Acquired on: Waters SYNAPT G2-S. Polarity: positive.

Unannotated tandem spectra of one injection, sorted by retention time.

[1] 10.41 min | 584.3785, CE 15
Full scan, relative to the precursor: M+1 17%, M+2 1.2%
strong (>30%): 112.8995 128.9547 158.9633 206.9353 226.9471 242.9218 296.9345 296.9876 304.8561 344.9498 373.8281 427.2107 450.7537 507.5432 518.3394 571.5567 574.3972 576.3531

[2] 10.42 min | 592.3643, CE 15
strong (>30%): 209.1160 218.8580 282.2841 307.9886 320.8570 346.1788 388.8502 438.6611 448.3814 536.8525
medium (5-30%): 178.9746 229.0740 238.8784 437.2494 492.2166 547.3072 584.6830 585.2616

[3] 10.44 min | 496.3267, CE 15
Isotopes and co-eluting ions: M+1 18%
strong (>30%): 496.3271
medium (5-30%): 158.9584 171.8657 172.8364 231.2200 265.0049 273.8809 339.2392 370.3503 377.4471 381.3674 392.4294 409.9338 439.4219 481.6788
weak (<5%): 223.0402 226.8577 399.9305

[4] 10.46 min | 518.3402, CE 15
strong (>30%): 112.8960 157.1061 162.9015 165.0216 174.1270 200.8629 305.7076 320.8753 325.0534 365.7986 367.7422 391.1290 452.1300 483.4264 496.6679 499.1696 505.3164 518.3455

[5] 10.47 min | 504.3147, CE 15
strong (>30%): 124.9672 184.8857 184.9828 193.0503 200.0832 274.9155 278.2812 300.1252 300.8483 301.2080 335.0348 367.1857 371.2382 391.0835 396.0731 397.8427 457.9278 465.8918

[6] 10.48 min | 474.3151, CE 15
strong (>30%): 417.2379 432.4617 457.1624 474.3151
medium (5-30%): 135.0014 198.0132 201.8636 228.9879 234.8321 238.9560 288.7724 327.1805 337.2886 337.3919 338.9222 379.0937 438.2293 446.4319

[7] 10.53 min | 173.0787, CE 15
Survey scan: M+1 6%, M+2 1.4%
strong (>30%): 115.0527 117.0696 118.0627 118.0673 134.0986 135.0918 136.0865 144.0825 144.8480 145.0829 147.0941 148.0871 150.0912 157.0762 159.1065 161.0728

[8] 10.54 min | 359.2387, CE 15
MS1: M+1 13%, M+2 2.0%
strong (>30%): 359.2397
medium (5-30%): 119.0854 158.9629 205.8952 212.9704 215.0253 223.0734 225.9967 230.1848 245.0958 267.0947 278.3448 317.2048 324.9862 342.1218 347.3419 350.9771

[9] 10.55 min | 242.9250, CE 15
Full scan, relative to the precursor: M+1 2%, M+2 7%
strong (>30%): 109.0734 116.0621 119.0642 148.0871 158.1037 162.1092 172.0959 173.0883 173.1219 173.2259 175.0766 175.0954 181.0697 185.1178 186.1002 204.1737
medium (5-30%): 144.0786

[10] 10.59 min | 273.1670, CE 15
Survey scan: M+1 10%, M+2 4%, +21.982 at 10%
strong (>30%): 119.0570 146.0596 167.1283 171.1074 176.1178 199.0955 201.0662 220.1081 232.1830 259.1874 273.1675
medium (5-30%): 147.0118 197.0930 200.2361 215.0772

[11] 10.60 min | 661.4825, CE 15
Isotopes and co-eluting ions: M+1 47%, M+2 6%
strong (>30%): 661.4808
medium (5-30%): 189.9857 247.0356 266.1231 316.7611 333.6557 361.9901 391.1273 433.8444 440.2010 459.1968 471.3026 507.0821 530.2593 576.5739 586.8636 587.5505 650.0474

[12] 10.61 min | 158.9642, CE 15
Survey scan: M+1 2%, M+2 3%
strong (>30%): 101.0592 119.9485 120.0666 123.0783 133.8332 147.0755

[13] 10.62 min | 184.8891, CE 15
strong (>30%): 104.0499 105.0504 112.0175 126.0929 144.0839 148.0797

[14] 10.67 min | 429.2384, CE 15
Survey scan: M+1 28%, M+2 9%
strong (>30%): 158.9642 161.0156 218.8346 226.0539 253.8118 311.2928
medium (5-30%): 184.8908 210.9324 226.9563 255.0512 299.1138 312.2020 352.0959 374.2430

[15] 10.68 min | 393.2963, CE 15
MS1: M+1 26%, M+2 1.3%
strong (>30%): 210.0916 265.1822 280.1701 393.2921
medium (5-30%): 149.0238 200.0789 200.8618 215.1848 218.0765 259.0931 282.0636 292.1685 293.2064 354.1245

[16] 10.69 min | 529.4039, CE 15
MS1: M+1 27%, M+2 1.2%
strong (>30%): 122.9252 159.0246 278.0843 324.7046 529.4006
medium (5-30%): 128.9518 164.0919 190.9121 200.8665 258.8259 260.8186 321.1640 326.8120 327.8113 365.3185 426.9223 432.1695 487.2116

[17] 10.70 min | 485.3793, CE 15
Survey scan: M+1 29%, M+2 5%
strong (>30%): 311.2966 485.3773
medium (5-30%): 158.9634 172.9572 188.0626 202.8895 210.8642 217.0417 262.0495 283.9742 377.2886 383.0578 455.7699 471.3998

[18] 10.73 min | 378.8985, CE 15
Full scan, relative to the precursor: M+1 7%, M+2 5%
strong (>30%): 160.0878 196.0801 198.0654 208.0264 223.1237 225.2758 251.8333 259.2740 262.2256 268.7280 272.3198 277.0975 313.0674 320.1602 347.7836 348.0880 370.2699

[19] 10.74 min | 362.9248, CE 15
strong (>30%): 135.0907 142.0389 190.0074 196.0834 197.0821 224.0519 262.0920 287.0591 288.1263 293.2520 305.2835 306.1334

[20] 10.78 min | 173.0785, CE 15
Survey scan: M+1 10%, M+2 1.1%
strong (>30%): 107.0611 117.0590 132.0818 140.0475 142.0773 144.0750 144.0797 147.8585 159.0919 159.1039 160.0841 161.0976 169.0834
medium (5-30%): 161.1075

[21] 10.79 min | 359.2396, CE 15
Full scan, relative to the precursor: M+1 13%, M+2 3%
strong (>30%): 359.2395
medium (5-30%): 326.9653
weak (<5%): 154.1094 175.0024 181.0976 189.0145 189.2069 201.8635 236.0299 242.0827 280.1657 291.1100 326.0357 328.1041 344.1121

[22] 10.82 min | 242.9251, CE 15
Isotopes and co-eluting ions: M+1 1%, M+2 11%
strong (>30%): 148.0870 150.1142 152.0603 159.0571 162.1035 169.0754 173.0707 175.0377 185.1187 188.1269 189.1348 216.1204
medium (5-30%): 122.0780 124.0837 131.0725 172.0878 174.1093 231.0810

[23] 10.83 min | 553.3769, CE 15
strong (>30%): 553.3806
medium (5-30%): 112.8961 186.9111 192.9814 213.0092 237.0141 283.0455 288.8727 293.0264 344.8138 352.8771 359.2180 381.0766 420.2269 472.9485 473.2930 487.0369 487.2130

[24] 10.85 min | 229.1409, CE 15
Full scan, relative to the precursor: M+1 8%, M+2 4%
strong (>30%): 104.0122 106.0643 113.1361 114.0474 115.9363 116.9230 124.0763 128.8457 142.0829 143.0587 151.1158 156.8116 160.9372 174.1292 175.8482 189.9204 208.9106 210.8839

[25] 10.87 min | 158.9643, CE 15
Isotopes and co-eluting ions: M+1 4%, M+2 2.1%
strong (>30%): 103.0553 115.0540 146.0706

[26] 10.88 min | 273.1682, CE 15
strong (>30%): 146.0939 273.1702
medium (5-30%): 152.1030 161.1034 180.0786 187.1253 189.0771 189.1445 199.0952 201.1066 214.1170 230.0556 233.2055 267.8355

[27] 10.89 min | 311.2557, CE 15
strong (>30%): 144.9077 153.1061 181.0624 189.0987 264.7666 267.1296 271.0605 284.7237 295.0727
medium (5-30%): 176.0667 194.1556 228.1266 255.0013 272.1511 296.1947 297.7388

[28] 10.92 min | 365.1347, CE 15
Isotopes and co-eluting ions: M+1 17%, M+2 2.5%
strong (>30%): 136.0751 171.1345 193.1960 211.1144 214.1350 241.1096 248.2022 252.1231 252.2619 253.2598 256.1039 265.1010 280.0082 293.2253 294.3017 322.9524 365.1381
medium (5-30%): 175.0821

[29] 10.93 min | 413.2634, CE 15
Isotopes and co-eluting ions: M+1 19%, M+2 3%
strong (>30%): 205.0714 294.2172 413.2674
medium (5-30%): 140.9894 155.0325 179.0016 191.0848 273.0763 300.8847 301.1356 351.7144

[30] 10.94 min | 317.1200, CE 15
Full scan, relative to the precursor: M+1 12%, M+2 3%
strong (>30%): 120.0184 145.0633 184.8883 198.0946 215.9660 218.1886 219.1911 222.2493 274.1839 290.2078 303.0729 303.1390 317.1218
medium (5-30%): 317.1157

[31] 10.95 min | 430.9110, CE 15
strong (>30%): 158.9626 160.9011 182.0575 226.9527 250.9567 296.8482 311.2915 312.2934 339.1874 348.1619 394.0137
medium (5-30%): 184.9621 229.9694 344.8097 423.7532

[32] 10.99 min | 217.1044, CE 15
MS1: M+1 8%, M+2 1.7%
strong (>30%): 102.9162 107.0611 109.0776 122.1352 148.0845 163.8268 177.1005 177.1048 183.9973 185.1018 185.8727 187.8773 192.0251 200.0921 200.8959 211.8206 214.2033 214.8725

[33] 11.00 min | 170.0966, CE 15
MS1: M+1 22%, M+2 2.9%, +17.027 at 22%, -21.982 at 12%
strong (>30%): 109.1108 152.0601 157.0880 170.0984
medium (5-30%): 115.0566 122.1219 128.0625 132.0806 153.0726 158.0980

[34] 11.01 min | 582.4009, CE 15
strong (>30%): 582.3987
medium (5-30%): 224.0214 299.7308 475.1363
weak (<5%): 174.9392 176.9371 242.9239 255.0599 311.2918 313.0416 320.8588 372.8258 433.6796 458.3063 513.3809 529.8710 535.3245 550.5554

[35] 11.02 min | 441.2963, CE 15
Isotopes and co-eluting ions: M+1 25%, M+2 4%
strong (>30%): 180.9021 306.9308 325.2703 441.2955
medium (5-30%): 126.9730 234.1919 238.8952 239.9977 247.0920 301.1758 316.1640 326.8764 374.1913 377.0074 425.4157 437.6614

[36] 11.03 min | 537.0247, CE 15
strong (>30%): 116.8946 159.1722 184.8876 193.9993 243.0580 267.1120 300.8205 328.9579 336.8371 341.2000 342.0112 343.0120 421.2383 447.9081 463.9912 500.9485 527.3978 533.5043

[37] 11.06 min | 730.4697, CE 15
strong (>30%): 730.4764
medium (5-30%): 112.8970 180.0579 214.8403 225.0462 351.7433 376.2616 454.4071 488.2488 533.0135 553.7255 559.7178 563.5031 616.0391 628.1345 659.3013 695.4229 720.1420

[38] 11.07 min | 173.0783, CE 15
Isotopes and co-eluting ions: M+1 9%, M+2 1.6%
strong (>30%): 132.0813 145.0887 146.0695 146.0939 147.0941 148.0817 156.1269 158.0966 159.1039

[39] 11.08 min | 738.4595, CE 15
strong (>30%): 120.9871 327.7578 341.0570 355.1247 412.9052 422.7532 426.7627 453.1943 477.3593 613.3029 630.3815 653.4672 662.5906 694.7057 703.9344 708.4683 709.4626 714.4479

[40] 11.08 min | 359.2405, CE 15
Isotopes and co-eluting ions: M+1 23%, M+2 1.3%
strong (>30%): 359.2413
medium (5-30%): 119.0882 190.1340 298.0977 315.1385 326.9273
weak (<5%): 158.9648 175.9873 176.9889 198.1237 234.0779 255.1582 267.1259 271.0818 288.2021 313.1913

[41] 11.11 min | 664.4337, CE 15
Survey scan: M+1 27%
strong (>30%): 664.4315
weak (<5%): 125.8698 211.7990 212.9448 337.0870 343.9079 407.8836 447.0069 502.9401 516.1126 524.9045 541.6688 543.0870 571.6433 588.3067 599.0627 602.6386 661.9321

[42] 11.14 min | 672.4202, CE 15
strong (>30%): 417.8228 627.8570 642.4152 672.4207
medium (5-30%): 120.9896 134.9989 216.9244 245.1136 258.8983 316.8332 320.3145 344.2539 364.7604 377.1841 629.3680 642.4291 642.9235 667.0228

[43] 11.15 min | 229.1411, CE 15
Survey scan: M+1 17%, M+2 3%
strong (>30%): 109.0758 122.0978 146.0992 147.0937 153.0672 158.0966 159.1050 161.0785 173.0726 173.0875 173.1063 187.1252 189.1396 190.1217 198.0906 215.1592 216.1428 229.1446

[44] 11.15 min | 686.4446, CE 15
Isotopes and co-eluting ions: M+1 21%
strong (>30%): 149.0428 216.8263 216.8418 221.0805 265.0200 267.0009 316.7613 353.8121 357.1458 368.8115 385.0454 386.0839 429.0925 508.0152 525.4742 553.2038 580.5524 585.9626

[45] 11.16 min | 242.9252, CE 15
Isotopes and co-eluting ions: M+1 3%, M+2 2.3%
strong (>30%): 124.0876 146.0728 147.0570 161.0858 162.1063 165.0886 171.0751 172.1081 173.1109 185.1138 188.1059 196.1125 203.1425 204.1489 213.1470 229.2028
medium (5-30%): 175.1185 201.1405

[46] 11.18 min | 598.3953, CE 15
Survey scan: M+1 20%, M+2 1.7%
strong (>30%): 598.3965
weak (<5%): 122.9230 158.9641 210.0725 310.1818 318.0726 355.9695 432.4467 455.6752 468.3121 472.3785 477.0003 505.9160 528.5961 533.3236 554.6948 582.5546 588.2350

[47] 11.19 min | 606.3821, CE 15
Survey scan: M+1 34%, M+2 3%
strong (>30%): 200.8637 355.0737 371.0585 566.8390 577.3866 584.9155 606.3802
medium (5-30%): 214.8512 268.8501 340.0810 431.3671 434.0826 439.3990 503.7894 540.5403 561.5220 566.2394 575.9958

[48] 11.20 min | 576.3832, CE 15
strong (>30%): 576.3749 576.3839
weak (<5%): 151.9779 178.1157 178.9716 200.1745 224.2321 236.8130 264.8196 372.0158 413.4607 462.7726 480.8070 491.8676 549.5396 551.5920 554.7943 561.2140

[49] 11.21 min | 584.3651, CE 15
strong (>30%): 251.1683 534.3261 554.3686
medium (5-30%): 123.1191 158.9664 254.9301 262.0031 296.8577 326.7774 327.1599 333.1990 334.9677 433.5089 478.2231 514.1458 519.1719 527.6910 559.9628

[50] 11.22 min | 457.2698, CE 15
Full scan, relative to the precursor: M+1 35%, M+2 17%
strong (>30%): 125.0783 182.8285 184.8914 209.2045 254.8993 255.0038 274.1368 311.2899 311.2957 336.0429 409.2590
medium (5-30%): 189.0476 238.8797 271.2447 351.1407 358.2703 377.0251 442.0786

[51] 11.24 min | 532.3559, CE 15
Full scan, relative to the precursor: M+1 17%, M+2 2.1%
strong (>30%): 532.3602
medium (5-30%): 153.0107 154.9486 243.8025 339.7910 509.7048
weak (<5%): 107.9665 169.9932 247.0760 261.2445 315.8645 347.2204 381.2407 386.3116 397.3280 458.4880 470.0976 525.8602

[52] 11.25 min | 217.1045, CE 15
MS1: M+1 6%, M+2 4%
strong (>30%): 105.0456 118.9372 134.0738 134.9756 137.1070 149.0836 160.0841 161.1074 163.0308 176.1192 202.1398

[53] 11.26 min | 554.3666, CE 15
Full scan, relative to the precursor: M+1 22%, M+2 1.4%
strong (>30%): 216.8342 219.7534 224.0303 229.9375 269.8513 283.0703 377.7947 436.2444 455.3372 486.5175 527.2704 554.3663

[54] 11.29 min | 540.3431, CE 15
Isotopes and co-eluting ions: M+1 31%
strong (>30%): 169.9800 194.8795 200.8666 200.9517 252.8750
medium (5-30%): 269.8511 271.0338 322.2872 373.1105 403.1412 444.1552 475.2378 476.2014 540.3420

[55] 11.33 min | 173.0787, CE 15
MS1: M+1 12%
strong (>30%): 134.0953 157.0295 161.0977 165.0707
medium (5-30%): 105.0694 115.0562 128.8674 132.0551 133.0120 142.0671 143.0102 158.0928 158.0994 159.1026 171.0740

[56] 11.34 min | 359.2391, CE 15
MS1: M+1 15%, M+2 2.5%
strong (>30%): 359.2383
medium (5-30%): 119.0835 170.1181 232.2936 261.0689 324.9982
weak (<5%): 155.9664 158.9618 187.1234 200.1501 225.0331 238.1465 279.0800 289.1028 291.1206 313.1953 345.6685 349.2271

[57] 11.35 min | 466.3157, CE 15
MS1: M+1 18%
strong (>30%): 151.0719 195.0229 206.1918 215.0643 379.1841 427.2119 466.3134
medium (5-30%): 216.9200 229.0909 280.0376 355.0769 400.9731 421.1800

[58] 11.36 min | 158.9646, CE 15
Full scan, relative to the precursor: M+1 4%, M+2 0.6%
strong (>30%): 118.0611 120.0810 121.0781 133.0801 142.0633 146.0985 147.0914

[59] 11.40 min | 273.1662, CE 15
strong (>30%): 273.1672
medium (5-30%): 145.0760 158.0826 176.1429 196.1755 199.1330 229.1180 256.1542 260.1779 266.8600

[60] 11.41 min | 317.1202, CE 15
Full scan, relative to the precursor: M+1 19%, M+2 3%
strong (>30%): 118.0674 150.1033 161.1227 178.1341 184.8881 190.1219 209.0833 213.1108 236.0965 248.9902 255.1610 283.0997 284.9014 296.7184 299.1969 304.1592 317.1154

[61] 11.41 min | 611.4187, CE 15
strong (>30%): 122.9236 207.0357 221.0836 249.9929 256.0454 272.8646 274.8645 281.0507 283.2579 283.3161 341.0176 355.0698 356.0713 415.0035 443.2652 494.3960 589.6929 611.4100

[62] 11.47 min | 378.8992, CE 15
strong (>30%): 205.9207 291.0626 296.0089 323.0236 323.9071 347.7993 362.9657 368.4351
medium (5-30%): 136.0677 146.8254 176.9409 184.9846 254.1388 276.0559 290.1262 324.1597 333.1566 355.9659

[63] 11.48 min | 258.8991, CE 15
strong (>30%): 127.0102 142.9953 146.0967 151.0540 160.1011 200.1299 212.0705 222.1477 236.1128 245.2129
medium (5-30%): 119.9207 138.1039 159.1068 175.8205 245.1548

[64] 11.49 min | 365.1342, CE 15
strong (>30%): 106.0686 123.0408 152.0226 160.0733 163.0008 309.0838 327.1884 347.1799 360.6514 365.1354
medium (5-30%): 239.0694

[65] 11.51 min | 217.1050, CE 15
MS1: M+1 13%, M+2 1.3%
strong (>30%): 105.0088 129.0503 160.9232 163.0846 184.8345 189.1467 190.1421 196.7740 202.0811 213.8991 214.9002
medium (5-30%): 123.9797 129.9032 161.0265 173.0971 184.1724 201.0968 215.0097

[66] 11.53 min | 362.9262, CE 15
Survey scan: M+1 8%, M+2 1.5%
strong (>30%): 124.9056 147.1022 154.9565 170.9461 170.9959 188.0724 195.0905 216.0210 217.0397 221.1147 246.2905 281.7300 304.7253 309.1044 325.1442 334.1512

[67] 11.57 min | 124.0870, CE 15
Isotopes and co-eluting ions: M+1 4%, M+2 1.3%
strong (>30%): 100.8887 108.0107 118.9311 124.0858 124.0910
medium (5-30%): 106.0408 113.0062

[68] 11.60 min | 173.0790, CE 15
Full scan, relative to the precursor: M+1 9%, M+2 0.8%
strong (>30%): 115.0531 117.0666 118.0670 120.0778 121.0753 129.0676 133.0760 134.8791 135.1005 136.0957 137.0944 145.0788 145.0887 146.0835 146.0993 148.0856 158.0969 171.0760

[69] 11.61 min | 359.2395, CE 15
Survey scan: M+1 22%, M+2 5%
strong (>30%): 359.2392
medium (5-30%): 146.0972 276.8213
weak (<5%): 195.1030 201.0839 217.0442 219.0971 224.0312 225.1823

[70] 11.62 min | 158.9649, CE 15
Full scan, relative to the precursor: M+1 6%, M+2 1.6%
strong (>30%): 105.0403 131.0742 143.0759 147.0784

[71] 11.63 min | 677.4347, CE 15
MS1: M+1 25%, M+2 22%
strong (>30%): 106.9526 122.9250 134.9995 193.9837 269.8523 272.8830 290.7638 320.8638 339.1639 348.8925 359.0132 405.0057 448.2371 606.9066 609.1234 616.9713 644.6459 677.4413

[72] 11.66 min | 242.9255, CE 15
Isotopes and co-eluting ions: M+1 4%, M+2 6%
strong (>30%): 118.0532 139.0177 140.0711 140.1267 142.0642 149.0823 154.0271 161.0701 175.1244 191.0982 191.1589 199.0918 201.1482 204.1086 212.2114 230.0078 234.0012 241.2507

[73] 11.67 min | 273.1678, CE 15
strong (>30%): 134.0952 135.0891 150.1932 160.0760 162.0904 163.0539 174.0936 175.0140 196.1112 199.0321 221.7503 234.0891 247.7837

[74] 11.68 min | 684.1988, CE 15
strong (>30%): 207.0335 341.0186
medium (5-30%): 147.0650 149.0444 208.0323 221.0857 266.9977 268.0015 281.0476 283.0540 324.9813 342.0194 343.0107 355.0668 355.0753 429.0892 431.0775 684.2010
